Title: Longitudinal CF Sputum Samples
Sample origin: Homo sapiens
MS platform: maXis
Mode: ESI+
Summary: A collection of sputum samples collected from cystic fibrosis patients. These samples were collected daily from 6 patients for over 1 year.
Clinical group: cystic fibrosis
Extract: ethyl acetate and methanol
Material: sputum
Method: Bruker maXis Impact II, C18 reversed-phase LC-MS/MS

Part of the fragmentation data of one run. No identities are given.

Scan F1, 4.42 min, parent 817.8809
strong (>30%): 817.875 120.079 187.141 215.138 810.879
medium (5-30%): 86.094 157.098 276.133 557.217 813.376

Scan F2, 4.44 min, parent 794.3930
strong (>30%): 279.133 229.154
medium (5-30%): 568.238 437.203 682.354 572.276 280.136 492.242 312.195 344.126

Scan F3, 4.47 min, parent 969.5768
strong (>30%): 969.572 966.491 547.283 548.292 967.504
medium (5-30%): 743.411 744.410 756.342 643.251 501.180

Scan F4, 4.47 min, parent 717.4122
strong (>30%): 571.326 359.173 472.253 246.091 229.154 717.408 572.331 600.345 358.211
medium (5-30%): 471.305

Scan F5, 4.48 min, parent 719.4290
strong (>30%): 359.173 571.330 472.259 719.429 246.091
medium (5-30%): 360.180 717.411 458.245 229.152 543.334

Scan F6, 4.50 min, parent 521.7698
strong (>30%): 120.081
medium (5-30%): 512.762 217.135 263.138 160.040 201.128 513.762 129.104 279.168 187.084

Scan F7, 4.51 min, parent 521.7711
strong (>30%): 120.079 263.140
medium (5-30%): 160.041 417.258 512.758 106.064 213.086 279.174 217.137 245.129

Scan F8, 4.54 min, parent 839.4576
strong (>30%): 839.456
medium (5-30%): 229.156 837.901 441.221 228.132 837.438 836.451 800.407 412.219 359.178

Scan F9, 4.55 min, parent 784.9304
strong (>30%): 784.929 313.185 426.270 702.389 186.121 554.330 214.116 703.391
medium (5-30%): 646.356 702.884

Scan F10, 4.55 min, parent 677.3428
strong (>30%): 677.345 349.149 564.315 202.080 448.219
medium (5-30%): 668.834 120.080 331.138 229.152 565.321

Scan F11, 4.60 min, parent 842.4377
strong (>30%): 842.435
medium (5-30%): 759.900 839.947 471.271 244.129 760.396 839.455 539.288 760.897 791.409

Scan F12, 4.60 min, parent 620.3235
strong (>30%): 207.111 334.172 235.114 342.200 208.115 263.134 608.090 229.153 261.159 532.835

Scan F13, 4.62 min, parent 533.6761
strong (>30%): 160.041 324.133
medium (5-30%): 333.089 307.109 191.080 161.047 208.104 514.215 106.064 335.096

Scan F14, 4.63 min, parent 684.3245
strong (>30%): 247.112
medium (5-30%): 682.363 229.158 215.135 668.893 201.119 120.080 249.103 678.058 650.480

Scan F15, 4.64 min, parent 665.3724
strong (>30%): 173.127 201.124 428.284
medium (5-30%): 591.356 136.074 592.347 429.288 665.365 588.795 270.142

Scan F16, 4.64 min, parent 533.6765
strong (>30%): 160.041 333.089 324.137
medium (5-30%): 106.065 514.214 307.113 381.155 174.058 259.070 191.083

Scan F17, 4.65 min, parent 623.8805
strong (>30%): 622.030 187.143
medium (5-30%): 215.142 247.111 302.168 578.566 228.133 623.873 120.086 442.543

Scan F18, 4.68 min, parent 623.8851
strong (>30%): 622.027 247.111
medium (5-30%): 185.165 120.080 187.143 248.116 249.110 213.156 157.105 557.289

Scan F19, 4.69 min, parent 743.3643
strong (>30%): 743.364 246.092
medium (5-30%): 734.349 564.310 333.121 677.836 315.117 452.200 445.168 463.196

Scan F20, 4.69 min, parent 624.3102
strong (>30%): 247.109
medium (5-30%): 622.029 185.162 624.305 215.137 248.109 187.148 606.323 529.204 170.069

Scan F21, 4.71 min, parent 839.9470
strong (>30%): 839.942 539.284 440.214 381.166 540.279 86.095 756.910
medium (5-30%): 441.224 831.930 349.146

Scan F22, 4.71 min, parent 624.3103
strong (>30%): 622.027 247.113
medium (5-30%): 213.160 187.141 624.310 452.246 574.332 582.569 603.332 404.243

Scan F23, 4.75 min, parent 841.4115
strong (>30%): 841.408
medium (5-30%): 796.888 349.148 276.120 448.223 202.080 797.381 347.156 703.851 611.794

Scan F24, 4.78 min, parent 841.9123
strong (>30%): 841.915 349.151 796.889 347.152 276.118
medium (5-30%): 797.378 833.402 120.083 449.225 839.457

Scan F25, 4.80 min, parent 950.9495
strong (>30%): 950.947
medium (5-30%): 898.422 611.237 862.397 363.153 897.933 904.395 703.376 356.982 455.289

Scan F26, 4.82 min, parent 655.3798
strong (>30%): 359.179 442.267 571.326 440.285 472.260 159.094 357.156 443.263 543.329 622.358

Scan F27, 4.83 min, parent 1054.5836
strong (>30%): 1054.579 760.424
medium (5-30%): 518.289 631.372 923.483 519.305 924.473 419.229 532.313 761.433

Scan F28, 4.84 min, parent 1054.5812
strong (>30%): 1054.589 760.423 923.490 631.383 519.295
medium (5-30%): 518.298 348.197 707.408 924.483 537.298

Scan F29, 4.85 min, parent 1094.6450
strong (>30%): 1094.651
medium (5-30%): 496.314 866.507 229.154 497.315 199.188 849.496 920.340 269.151 373.165

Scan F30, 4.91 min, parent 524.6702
strong (>30%): 160.043 333.089
medium (5-30%): 106.064 114.037 161.045 334.089 306.122 192.045 410.181 248.103

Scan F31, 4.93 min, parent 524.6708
strong (>30%): 160.042 333.090 106.064
medium (5-30%): 350.116 114.035 381.156 161.045 201.064 174.055 259.071

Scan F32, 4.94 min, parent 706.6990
strong (>30%): 229.155
medium (5-30%): 345.158 230.156 246.088 184.077 373.194 300.186 218.094 243.133 621.788

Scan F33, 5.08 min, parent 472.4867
strong (>30%): 160.042
medium (5-30%): 333.093 259.068 106.065 324.136 161.044 307.103 173.068 279.115 162.035

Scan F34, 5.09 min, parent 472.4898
strong (>30%): 160.042 333.090
medium (5-30%): 259.072 324.135 114.037 106.064 381.162 280.116 325.138 334.087

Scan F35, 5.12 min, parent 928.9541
strong (>30%): 928.954
medium (5-30%): 920.457 564.315 924.760 159.093 778.162 476.232 460.187 373.191 504.227

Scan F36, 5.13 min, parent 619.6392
strong (>30%): 197.128 255.113 439.160 313.169 129.100 361.167 526.786 587.311 379.727 617.625

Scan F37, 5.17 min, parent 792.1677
strong (>30%): 605.546 606.560
medium (5-30%): 120.077 604.529 86.095 607.547 352.288 603.549 717.993 703.424

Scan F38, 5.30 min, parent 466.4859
strong (>30%): 160.041
medium (5-30%): 114.037 333.088 161.044 259.067 106.065 174.054 334.111 201.063 163.086

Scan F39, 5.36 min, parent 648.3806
strong (>30%): 229.154
medium (5-30%): 230.160 217.138 470.262 598.347 287.172 428.253 570.364 357.176 173.166

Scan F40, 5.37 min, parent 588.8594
strong (>30%): 160.042
medium (5-30%): 514.209 333.087 136.081 586.728 191.089 115.037 325.142 583.531 506.769

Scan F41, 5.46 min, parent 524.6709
strong (>30%): 160.042
medium (5-30%): 333.091 106.065 114.038 259.073 334.094 172.088 381.153 189.070 398.184

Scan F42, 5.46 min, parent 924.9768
strong (>30%): 922.008 923.008
medium (5-30%): 924.981 253.118
weak (<5%): 816.936 913.491 778.420 777.920 913.988 817.452

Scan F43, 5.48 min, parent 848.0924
strong (>30%): 848.092
medium (5-30%): 345.192 462.810 260.104 844.368 632.809 846.017 672.816 504.220 300.175

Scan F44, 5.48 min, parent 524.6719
strong (>30%): 160.042 333.091
medium (5-30%): 438.170 334.117 259.072 305.121 208.103 162.044 217.067 191.081

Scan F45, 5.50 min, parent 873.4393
strong (>30%): 871.431 871.772
medium (5-30%): 345.192 203.085 373.191 504.233 703.372 260.107 175.087 302.146

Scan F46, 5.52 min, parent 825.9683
strong (>30%): 825.964 434.247
medium (5-30%): 779.372 646.385 759.481 306.158 547.327 739.427 306.146 436.247

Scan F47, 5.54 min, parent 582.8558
strong (>30%): 160.042
medium (5-30%): 114.035 334.090 161.047 333.092 106.066 541.191 162.040 417.256 438.174

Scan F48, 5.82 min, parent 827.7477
strong (>30%): 136.075 253.118
medium (5-30%): 665.391 335.181 825.367 453.241 104.102 669.268 481.286 279.116

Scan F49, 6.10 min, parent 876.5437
strong (>30%): 462.339 463.345
medium (5-30%): 834.106 343.195 873.467 771.094 444.328 464.347 833.797 789.764

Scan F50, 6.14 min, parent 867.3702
strong (>30%): 453.166 454.170
medium (5-30%): 455.167

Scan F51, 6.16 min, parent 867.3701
strong (>30%): 453.165
medium (5-30%): 454.170 455.167 437.198 603.533

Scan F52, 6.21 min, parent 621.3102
strong (>30%): 361.273 362.280
medium (5-30%): 136.073 619.281 283.018 363.295 562.261 261.035 187.149 278.158

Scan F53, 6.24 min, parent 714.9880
strong (>30%): 714.986 280.263 184.072 713.310 667.630
medium (5-30%): 577.543 557.285 699.718 659.254 437.186

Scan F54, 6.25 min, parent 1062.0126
strong (>30%): 1053.490 512.247 659.316 269.112 1052.992 1000.483 1054.003 1044.490 425.208 910.451

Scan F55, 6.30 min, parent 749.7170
strong (>30%): 361.272 184.076 605.561 437.192 392.291 362.277 746.609 747.615
medium (5-30%): 611.539 337.101

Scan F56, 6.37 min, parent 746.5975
strong (>30%): 184.073 746.605 605.551 603.541
medium (5-30%): 185.077 604.549 606.542 609.519 390.289 691.602

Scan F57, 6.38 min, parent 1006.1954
strong (>30%): 414.169 283.131 513.237 1004.533
medium (5-30%): 343.199 136.076 514.238 396.160 964.499 965.166

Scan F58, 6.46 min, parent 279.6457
strong (>30%): 184.069 124.998 240.098 216.978
medium (5-30%): 180.954 198.966 162.947 154.941 163.016 198.086

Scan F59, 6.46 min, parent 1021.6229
strong (>30%): 520.339 184.073 521.342
medium (5-30%): 524.278 522.352 542.323
weak (<5%): 544.339 361.277 543.322

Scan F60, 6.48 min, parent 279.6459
strong (>30%): 124.999 214.959 240.102 190.961 184.070 216.978 104.104 228.975 180.960 239.012
